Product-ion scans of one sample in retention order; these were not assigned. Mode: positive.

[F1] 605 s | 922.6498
**high (>30%)** 854.6685,855.6725
**mid (10-30%)** 226.9512,919.6631
**low (<10%)** 146.9806,524.3143,577.4944,579.5145,599.4966,725.5075,784.5627,850.7064,854.5192,855.5793,856.6038,856.6579,919.6082,920.5880,920.6537,920.6961

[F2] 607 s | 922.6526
**high (>30%)** 854.6672,855.6678
**mid (10-30%)** 856.6879
**low (<10%)** 146.9771,158.9635,167.0549,216.9243,226.9517,257.1373,281.0056,723.4985,724.5051,782.5412,782.5690,783.5706,852.3051,854.3857,855.4745,855.5447,856.5052,857.6747,876.6613,918.6719,919.6597,920.6276

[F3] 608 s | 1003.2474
**high (>30%)** 1003.2472
**mid (10-30%)** 226.9511,355.0730
**low (<10%)** 140.0858,146.9797,158.9640,167.0138,218.9223,223.0602,225.0475,285.0026,286.0171,294.9372,299.0550,300.0552,301.0508,337.0908,340.9991,354.8999,356.0650,357.0670,359.0139,360.0294,362.0104,371.0953,373.0724,375.0753,416.0379,429.0770,430.0809,431.0927,432.0827,447.1263,503.0852,667.5518,1000.8719

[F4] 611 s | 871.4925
**high (>30%)** 158.9671,226.9498,667.5358
**mid (10-30%)** 226.9207,668.5268
**low (<10%)** 146.9866,158.9241,166.0812,184.0744,215.1468,226.8846,227.9568,668.4686,806.6533,807.5612,807.6233,808.5926,867.6768,868.4970,868.6562,869.5788

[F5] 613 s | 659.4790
**high (>30%)** 591.5001,592.5007
**mid (10-30%)** 593.4671,657.5356
**low (<10%)** 158.9662,301.2067,313.2726,591.3207,592.3884

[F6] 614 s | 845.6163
**high (>30%)** 845.6148
**mid (10-30%)** 279.0832,297.0925,842.6317,843.6425
**low (<10%)** 153.0557,207.0958,216.9112,217.0914,226.9597,235.0923,280.0853,292.1984,298.0944,317.1717,381.2622,561.3372,577.5251,605.9991,667.5460,673.4326,673.4827,674.4949,721.5090,723.5183,724.4902,733.4871,734.4536,782.5687,785.4510,785.5949,786.4940,786.6190,841.6538,842.4532,842.4981

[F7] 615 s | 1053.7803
**high (>30%)** 1053.7838
**mid (10-30%)** 270.9782,782.5764,854.6764
**low (<10%)** 146.9819,158.9614,226.9474,286.2095,294.9380,310.2813,362.8963,363.1409,383.0299,415.0150,484.3239,599.4985,780.3541,782.5098,783.5751,832.5690,855.6100,984.7354,1051.7668

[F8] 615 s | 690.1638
**high (>30%)** 690.1650
**mid (10-30%)** 167.0742,184.0738,301.0664,359.0199,360.0138,361.0388,362.0303,433.2960,618.5165,619.5099,686.4211,687.4359,687.5972
**low (<10%)** 216.9059,240.0999,241.1062,285.0114,349.1780,352.7747,363.0242,365.0789,418.8477,420.9624,420.9925,430.0933,618.4608,625.4789,656.3088,686.3641,688.4307

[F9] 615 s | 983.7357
**high (>30%)** 983.7368
**mid (10-30%)** 158.9685,226.9561,782.5678,783.5702
**low (<10%)** 135.0068,146.9809,270.9736,298.9425,364.2061,535.4941,720.5121,723.4926,724.5025,782.5009,845.6097,848.6570,849.6639,850.5566,854.5536,854.6937

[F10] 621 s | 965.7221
**high (>30%)** 965.7239
**mid (10-30%)** 226.9482
**low (<10%)** 146.9841,158.9357,158.9673,218.9205,228.9538,261.1264,294.9282,309.2822,310.2792,311.2899,488.8723,649.5110,693.3954,767.4365,794.3917,832.5864,833.5986,836.6108,840.6375,895.5551,910.7910,917.6027,961.6423,962.7975,963.7151

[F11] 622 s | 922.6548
**high (>30%)** 158.9669,782.5643,854.6657,855.6595
**mid (10-30%)** 146.9824,184.0448,216.9289,218.0927,226.9455,261.1126,310.2851,326.8704,352.8955,453.9519,577.5238,593.5120,599.5108,607.4832,782.4782,783.5696,784.4811,784.5391,853.5331,854.5512,855.4726,855.5929,856.6111,919.6478,919.6906,920.5641,920.6240,920.6983

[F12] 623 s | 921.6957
**high (>30%)** 921.6973
**mid (10-30%)** 854.6688,855.6818
**low (<10%)** 95.0931,97.1006,146.9853,158.9578,188.9840,216.9264,226.9467,341.2996,447.8878,526.3281,575.4319,599.4390,599.4973,639.3973,669.4835,723.4473,723.4965,782.5649,783.5202,783.5652,784.6003,788.6769,856.5140,856.5677,856.6796

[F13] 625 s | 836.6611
**high (>30%)** 226.9504,836.6619
**mid (10-30%)** 146.9829,184.0752,362.9315,430.9031,649.5110,773.5167,833.6484
**low (<10%)** 158.9676,163.1083,164.9832,199.0503,283.2765,294.9331,342.3197,552.2207,566.9062,627.5429,650.3872,650.5263,651.3681,651.4599,651.5317,652.5737,704.6170,766.4724,774.4747,834.5255,834.6469

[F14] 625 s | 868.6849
**high (>30%)** 868.6870
**mid (10-30%)** 226.9506
**low (<10%)** 158.9634,294.9340,336.9299,362.9128,378.9145,562.4214,603.5139,667.5106

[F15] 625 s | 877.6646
**high (>30%)** 146.9813,158.9682,184.0335,184.0750,216.9267,226.9468,625.5074,693.4747,749.5315,808.4841,808.5708,809.5663
**mid (10-30%)** 133.1000,200.9606,271.9857,336.8965,391.2649,560.5295,621.4553,640.5406,738.4775,809.4926,874.6345

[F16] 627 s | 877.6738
**high (>30%)** 877.6754
**low (<10%)** 146.9819,184.0726,185.0806,185.9905,200.9478,216.9269,226.9505,603.5117,603.5473,625.5177,626.4991,627.5597,671.5067,693.4941,694.4917,749.4708,749.5151,807.6321,808.5155,808.5810,808.6499,809.4232,809.4862,809.5465,809.5978,809.6600,810.5286,810.5857,818.4847,875.6735

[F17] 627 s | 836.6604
**high (>30%)** 226.9544,836.6635
**mid (10-30%)** 146.9862,362.9263,650.5231,833.5922,833.6401
**low (<10%)** 104.1085,132.9954,148.9847,158.9638,171.9198,177.1587,184.0719,216.9236,226.9002,294.9466,312.3010,430.9202,484.2845,486.3216,627.5284,649.5222,650.4421,699.5367,704.6205,773.4380,776.5989,832.5974,832.6603,834.5815,834.6681

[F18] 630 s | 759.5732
**high (>30%)** 184.0732,759.5732
**low (<10%)** 135.0071,185.0780,216.9248,226.9504,647.4529,648.4171,693.5356

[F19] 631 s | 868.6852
**high (>30%)** 868.6851
**mid (10-30%)** 226.9501
**low (<10%)** 158.9661,184.0787,325.1708,392.8606,430.9011,526.4026,618.4421,807.5593

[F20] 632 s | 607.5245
**high (>30%)** 607.5229
**mid (10-30%)** 200.9537
**low (<10%)** 158.9709,269.9919,336.9292,539.4447

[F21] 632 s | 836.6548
**high (>30%)** 226.9489,833.6437,834.6525,836.6596
**mid (10-30%)** 146.9785,158.9666,184.0752,294.9391,362.9285,430.9036,649.5029,774.5130,832.5779,834.5287
**low (<10%)** 135.1269,147.9936,172.1066,226.8768,294.8923,362.8993,363.9282,438.9660,551.5079,650.5269,653.6021,667.5266,718.5857,765.5653,770.5482,773.4938,832.5345,834.4257

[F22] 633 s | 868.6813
**high (>30%)** 868.6808
**low (<10%)** 95.0899,158.9602,184.0729,226.9109,226.9505,294.9337,361.2378,362.9269,430.9018,757.9881

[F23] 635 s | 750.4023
**high (>30%)** 709.3782,710.3776,711.3679
**mid (10-30%)** 712.3778
**low (<10%)** 110.1036,156.0967,173.0229,184.0525,226.9462,247.1018,383.2472,617.4999,631.4290,678.5571,680.6049,682.5779,693.2730,693.3480,694.3304,711.2758,712.3192,713.3765,747.5818,748.4908,748.8419

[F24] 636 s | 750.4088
**high (>30%)** 709.3811,710.3807,711.3778
**mid (10-30%)** 135.0073,184.0709,709.2915,712.3785
**low (<10%)** 146.9857,158.9632,162.0535,172.9872,226.8976,226.9363,270.9700,544.2642,607.5007,616.5328,617.5041,637.0449,653.3120,678.5670,680.5623,680.6108,681.5279,683.5371,711.2712,746.5861,747.4891,748.5942

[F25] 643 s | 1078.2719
**high (>30%)** 1078.2705
**mid (10-30%)** 226.9437,355.0634
**low (<10%)** 170.0346,216.9346,218.9102,225.0628,270.9765,359.0337,360.0388,371.0842,374.0921,430.9150,431.0699,446.1088,640.8003,702.8633,709.8471,737.5181,808.5721,809.5878,810.5441,869.6987,870.6579,870.7178

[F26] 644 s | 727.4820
**high (>30%)** 685.4326,727.4814
**mid (10-30%)** 686.4489
**low (<10%)** 158.9681,216.9188,226.9553,592.4992,686.4045,687.4523,725.6038

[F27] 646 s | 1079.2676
**high (>30%)** 1077.2667,1079.2805
**mid (10-30%)** 226.9534,1077.1075
**low (<10%)** 216.9296,227.9263,270.8988,299.0704,300.0501,301.0664,302.0697,356.0654,357.0313,359.0270,361.0281,404.9149,418.9849,430.9019,749.5344,750.4337,782.5672,783.5873,808.5451,809.5489,832.6015,851.5827,875.6421,876.5516,877.5616,883.7650,1076.8613,1076.9218

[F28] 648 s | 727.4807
**high (>30%)** 727.4767
**mid (10-30%)** 685.4383,686.4344
**low (<10%)** 135.0065,173.0166,226.9509,248.1773,657.5504,685.2902,686.3871,687.4614

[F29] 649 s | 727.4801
**high (>30%)** 727.4829
**mid (10-30%)** 685.4348
**low (<10%)** 135.0079,158.9666,200.9580,216.9196,226.9382,288.1605,299.1227,320.9577,641.3782,657.5384,662.6121,684.9194,686.4329,687.3760,687.4304

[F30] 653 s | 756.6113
**high (>30%)** 184.0737,688.6133
**mid (10-30%)** 226.9425,619.4829,619.5253,620.5223,689.6245
**low (<10%)** 146.9862,205.0887,216.9082,243.9323,379.2049,457.0316,477.3423,483.3764,519.2156,686.4491,688.4720,689.5305,690.5891,690.6473,691.6402,692.6137,697.4865,701.4581,756.6044

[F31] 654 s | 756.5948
**high (>30%)** 184.0759,688.6227
**mid (10-30%)** 379.2028,619.4938,689.6234
**low (<10%)** 146.9830,158.9594,159.0063,184.0027,216.9218,226.9549,280.9961,282.9810,352.8710,486.9965,496.3213,527.3845,620.5406,689.5460,690.6278,691.5755,697.4852,712.3465

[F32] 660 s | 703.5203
**high (>30%)** 226.9496,335.1787,703.5242
**mid (10-30%)** 336.1830
**low (<10%)** 158.9641,226.8966,337.1938

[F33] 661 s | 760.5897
**high (>30%)** 184.0721
**mid (10-30%)** 239.0891,299.0646,300.0637
**low (<10%)** 125.0032,149.0434,158.9555,165.1582,167.0541,185.0722,216.9208,226.9482,301.0672,342.9942,345.9674,352.8908,355.0656,356.0504,359.0141,360.0272,361.0215,362.9385,379.2101,415.0350,416.0273,417.0121,429.0860,689.5314,689.6082,692.6249,695.5710,757.5969,758.5887

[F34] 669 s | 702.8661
**high (>30%)** 226.9506
**mid (10-30%)** 158.9668,335.1762
**low (<10%)** 135.0049,149.1423,156.9898,158.9413,226.8955,228.9513,294.9077,306.9030,334.1667,335.1362,336.1577,336.1874,362.9214,364.9839,430.9173,570.2444,579.3595,633.5408,634.5198

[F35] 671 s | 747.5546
**high (>30%)** 379.2026,747.5446
**mid (10-30%)** 200.9483,226.9525,270.9657,380.2108,745.5311
**low (<10%)** 99.0873,135.0005,158.9592,216.9276,270.9889,333.1935,343.2265,353.1804,353.2281,379.1304,381.2123,544.2471,545.2744,611.5228,680.5718,709.3743,744.5104,744.6140,745.4728,745.6242

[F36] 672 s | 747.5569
**high (>30%)** 379.2071
**mid (10-30%)** 270.9789,380.2082,745.5500
**low (<10%)** 123.1088,135.0072,184.0762,200.9244,200.9474,226.9479,243.9512,270.9427,334.1698,353.2171,365.1894,378.9475,379.1189,380.1445,381.2050,542.9492,743.4965,744.4547,745.4286

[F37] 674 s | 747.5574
**high (>30%)** 379.2085,747.5524
**mid (10-30%)** 200.9546,226.9501,270.9782,380.2000,745.5370,745.5942
**low (<10%)** 97.0679,113.1156,133.9998,134.9978,177.1360,184.0753,202.9862,212.1852,269.9703,311.1634,353.2259,361.1288,366.1737,379.1339,381.2228,489.3396,544.2585,685.6136,709.3805,745.4047

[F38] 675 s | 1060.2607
**high (>30%)** 1060.2601
**mid (10-30%)** 167.0560,225.0462,226.9521,239.0689,239.0941,241.0871,299.0647,355.0710,356.0697,357.0715,430.9209,431.0831
**low (<10%)** 158.9650,168.0500,226.9919,285.0242,294.9418,295.1065,300.0515,301.0565,322.2349,340.9856,341.9948,359.0293,362.9083,429.1027,498.8626,783.5650,784.4949,784.5953,785.5898,834.5503,854.5759,858.5618,909.8096

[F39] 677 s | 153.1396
**high (>30%)** 153.1406
**low (<10%)** 96.0778,98.0753,124.1050

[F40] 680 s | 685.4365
**high (>30%)** 685.4355
**low (<10%)** 226.9427

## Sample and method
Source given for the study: animalia
Instrument: maXis
Preparation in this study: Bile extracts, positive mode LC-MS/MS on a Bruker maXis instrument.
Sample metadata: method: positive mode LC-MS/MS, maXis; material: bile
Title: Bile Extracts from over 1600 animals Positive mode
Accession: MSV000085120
